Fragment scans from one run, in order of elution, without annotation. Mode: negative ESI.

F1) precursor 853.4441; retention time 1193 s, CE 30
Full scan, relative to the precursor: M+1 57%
m/e,abundance
273.587,941
254.875,921
171.926,856
101.883,1000
100.588,907
90.409,823

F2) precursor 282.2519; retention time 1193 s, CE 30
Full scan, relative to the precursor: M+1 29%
m/e,abundance
282.252,1000
213.763,67
209.318,70
202.724,72
97.319,72
74.204,64
70.591,67

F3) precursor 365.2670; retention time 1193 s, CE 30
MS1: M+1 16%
m/e,abundance
365.266,182
283.264,1000
81.935,83
59.014,108

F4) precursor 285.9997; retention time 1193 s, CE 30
m/e,abundance
238.761,146
78.953,142
59.014,1000
55.920,150

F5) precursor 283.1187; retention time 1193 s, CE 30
m/e,abundance
201.025,1000

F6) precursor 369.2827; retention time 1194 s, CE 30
m/e,abundance
369.281,1000
228.119,130
141.017,164
99.009,259
59.014,337
52.904,118

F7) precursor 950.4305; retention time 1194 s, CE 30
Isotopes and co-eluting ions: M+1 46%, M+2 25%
m/e,abundance
265.629,1000
152.425,899
139.153,914
100.570,948

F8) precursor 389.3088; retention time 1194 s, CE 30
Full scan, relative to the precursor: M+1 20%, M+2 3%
m/e,abundance
59.014,1000

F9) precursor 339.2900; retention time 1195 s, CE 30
m/e,abundance
339.288,1000
286.961,175
74.084,184
59.014,188

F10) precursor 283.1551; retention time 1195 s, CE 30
m/e,abundance
283.264,1000
283.198,10

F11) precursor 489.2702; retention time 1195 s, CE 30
m/e,abundance
341.880,728
326.252,803
61.988,903
59.014,1000

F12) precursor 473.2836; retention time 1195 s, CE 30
m/e,abundance
473.283,1000
157.143,89
90.896,96
63.033,90
59.014,459

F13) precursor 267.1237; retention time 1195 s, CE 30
m/e,abundance
54.048,1000

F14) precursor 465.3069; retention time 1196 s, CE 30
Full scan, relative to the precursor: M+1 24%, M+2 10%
m/e,abundance
405.285,307
395.710,66
61.988,66
59.014,1000

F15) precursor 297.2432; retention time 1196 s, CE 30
m/e,abundance
297.244,1000
121.030,95

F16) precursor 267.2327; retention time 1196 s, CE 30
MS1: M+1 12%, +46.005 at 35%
m/e,abundance
267.233,1000
240.807,69
164.131,79
115.888,77
86.008,71

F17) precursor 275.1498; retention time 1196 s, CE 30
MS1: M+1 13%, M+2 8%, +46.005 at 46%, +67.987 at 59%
m/e,abundance
143.071,787
114.134,657
107.067,631
59.014,1000

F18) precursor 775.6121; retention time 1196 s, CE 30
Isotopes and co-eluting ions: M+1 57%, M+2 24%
m/e,abundance
716.595,181
715.590,509
667.136,56
306.252,170
305.249,1000
152.996,146

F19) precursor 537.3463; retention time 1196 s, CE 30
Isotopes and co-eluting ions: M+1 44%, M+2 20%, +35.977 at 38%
m/e,abundance
477.324,759
327.089,349
132.002,378
98.136,352
61.988,685
59.014,1000

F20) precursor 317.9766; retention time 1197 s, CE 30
m/e,abundance
235.974,599
232.204,314
99.045,568
88.867,298
87.009,406
59.014,1000

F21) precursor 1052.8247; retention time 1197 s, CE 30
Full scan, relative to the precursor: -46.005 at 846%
m/e,abundance
1052.831,362
560.764,213
295.265,165
281.247,1000
156.051,188

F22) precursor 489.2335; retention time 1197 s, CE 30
m/e,abundance
397.339,551
394.483,664
313.381,545
113.998,530
107.072,493
97.066,567
87.009,641
86.934,492
59.014,1000

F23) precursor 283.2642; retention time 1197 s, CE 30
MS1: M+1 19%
m/e,abundance
283.347,7
283.328,5
283.264,1000
283.198,9

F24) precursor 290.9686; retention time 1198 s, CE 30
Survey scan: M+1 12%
m/e,abundance
127.001,66
73.004,55
61.988,1000
59.014,148

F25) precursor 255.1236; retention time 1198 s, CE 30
m/e,abundance
255.124,1000
173.046,819

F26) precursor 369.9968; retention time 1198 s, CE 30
m/e,abundance
180.208,403
141.017,416
99.009,431
74.877,414
59.014,1000

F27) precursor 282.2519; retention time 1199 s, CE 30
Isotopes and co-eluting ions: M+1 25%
m/e,abundance
282.252,1000
201.372,57
201.026,74
110.910,58
95.233,52
90.424,64
86.836,56
74.484,53
57.090,70

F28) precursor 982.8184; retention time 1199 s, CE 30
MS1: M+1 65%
m/e,abundance
322.091,53
296.268,79
295.266,263
282.252,510
281.249,1000
269.249,111
268.236,235
267.232,485

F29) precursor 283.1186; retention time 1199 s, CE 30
m/e,abundance
283.264,1000
283.199,9
282.253,12

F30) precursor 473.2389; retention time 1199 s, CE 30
m/e,abundance
145.995,216
99.916,211
82.994,215
59.014,1000

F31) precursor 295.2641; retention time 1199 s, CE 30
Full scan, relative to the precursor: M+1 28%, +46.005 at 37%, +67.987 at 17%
m/e,abundance
295.265,1000
213.152,177
124.979,164
87.009,140
59.014,204

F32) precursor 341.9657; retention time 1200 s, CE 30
m/e,abundance
217.118,174
112.986,1000
68.995,254
59.014,223
50.055,178

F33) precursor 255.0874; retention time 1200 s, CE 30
m/e,abundance
173.045,1000

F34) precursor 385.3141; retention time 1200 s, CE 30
m/e,abundance
385.309,583
369.284,1000
105.094,302
59.014,639
51.927,331

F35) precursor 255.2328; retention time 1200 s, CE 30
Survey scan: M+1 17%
m/e,abundance
255.233,1000
173.046,7

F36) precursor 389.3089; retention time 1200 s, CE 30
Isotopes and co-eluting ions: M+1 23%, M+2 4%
m/e,abundance
59.014,1000

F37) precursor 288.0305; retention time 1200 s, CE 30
m/e,abundance
228.980,43
227.973,162
203.973,120
185.962,47
59.014,1000

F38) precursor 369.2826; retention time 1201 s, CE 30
m/e,abundance
369.283,1000
157.890,168
99.009,182
59.014,267
53.920,146

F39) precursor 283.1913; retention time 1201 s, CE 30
m/e,abundance
283.264,1000
283.199,9

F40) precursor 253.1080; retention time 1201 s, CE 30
m/e,abundance
209.156,1000
66.645,443
59.171,369
53.874,391

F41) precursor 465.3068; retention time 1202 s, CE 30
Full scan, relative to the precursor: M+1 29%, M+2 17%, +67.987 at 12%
m/e,abundance
405.285,331
248.481,61
126.546,61
120.325,60
117.312,60
61.988,109
59.014,1000

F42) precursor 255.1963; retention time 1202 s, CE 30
m/e,abundance
255.199,1000
173.044,130

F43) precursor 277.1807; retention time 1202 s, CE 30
m/e,abundance
277.183,1000
103.238,132
87.696,146
85.749,126
61.142,135
59.896,148
59.014,315

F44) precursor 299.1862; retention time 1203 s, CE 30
m/e,abundance
219.798,299
217.003,1000
87.009,320
73.029,321
59.014,868

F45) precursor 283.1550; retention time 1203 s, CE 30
m/e,abundance
283.264,1000
283.198,8

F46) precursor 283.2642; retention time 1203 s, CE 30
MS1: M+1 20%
m/e,abundance
283.346,7
283.329,5
283.264,1000
283.199,6

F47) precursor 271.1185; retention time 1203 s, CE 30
m/e,abundance
271.120,1000
87.009,333

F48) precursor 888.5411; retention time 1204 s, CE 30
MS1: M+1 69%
m/e,abundance
597.518,1000
327.709,944
265.607,882
198.000,985
143.738,961

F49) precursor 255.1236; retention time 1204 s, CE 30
m/e,abundance
255.233,1000
255.199,53
255.122,6

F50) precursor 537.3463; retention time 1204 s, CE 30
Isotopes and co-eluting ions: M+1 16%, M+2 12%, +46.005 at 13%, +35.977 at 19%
m/e,abundance
477.327,665
349.142,292
151.883,331
100.933,307
61.988,420
59.014,1000

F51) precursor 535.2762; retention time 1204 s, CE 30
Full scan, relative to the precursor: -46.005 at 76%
m/e,abundance
106.032,726
70.907,805
59.014,1000

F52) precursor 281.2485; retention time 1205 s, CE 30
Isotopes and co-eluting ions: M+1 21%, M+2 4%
m/e,abundance
281.249,1000
116.972,10

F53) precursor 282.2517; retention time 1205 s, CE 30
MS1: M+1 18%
m/e,abundance
282.252,1000
196.261,58
104.598,55
71.883,58
51.212,51

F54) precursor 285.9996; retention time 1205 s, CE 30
m/e,abundance
225.980,163
201.979,121
70.971,107
59.014,1000

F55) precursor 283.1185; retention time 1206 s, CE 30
m/e,abundance
283.347,8
283.264,1000
283.198,8
282.251,14

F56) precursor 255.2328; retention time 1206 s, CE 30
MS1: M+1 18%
m/e,abundance
255.233,1000
173.046,6

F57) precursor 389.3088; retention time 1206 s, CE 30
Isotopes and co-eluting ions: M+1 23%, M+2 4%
m/e,abundance
59.014,1000

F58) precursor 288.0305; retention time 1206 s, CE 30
m/e,abundance
228.981,39
227.973,156
203.973,123
185.962,47
59.014,1000

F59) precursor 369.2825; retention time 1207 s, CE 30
m/e,abundance
369.283,1000
131.309,129
99.009,145
84.638,118
59.014,173
57.455,115

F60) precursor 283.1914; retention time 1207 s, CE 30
m/e,abundance
283.264,1000
283.199,7

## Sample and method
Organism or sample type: Caenorhabditis elegans
Mass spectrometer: Thermo Orbitrap ID-X Tribrid
Preparation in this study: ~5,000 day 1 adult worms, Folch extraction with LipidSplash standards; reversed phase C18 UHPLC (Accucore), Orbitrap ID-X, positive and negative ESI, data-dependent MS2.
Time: day 1 adult
Medium: NGM plates with OP50, 51 mM NaCl
Genotype: osm-8(dr170) mutant
Material: whole worms (day 1 adults)
Method: negative mode lipidomics, C18
Dataset: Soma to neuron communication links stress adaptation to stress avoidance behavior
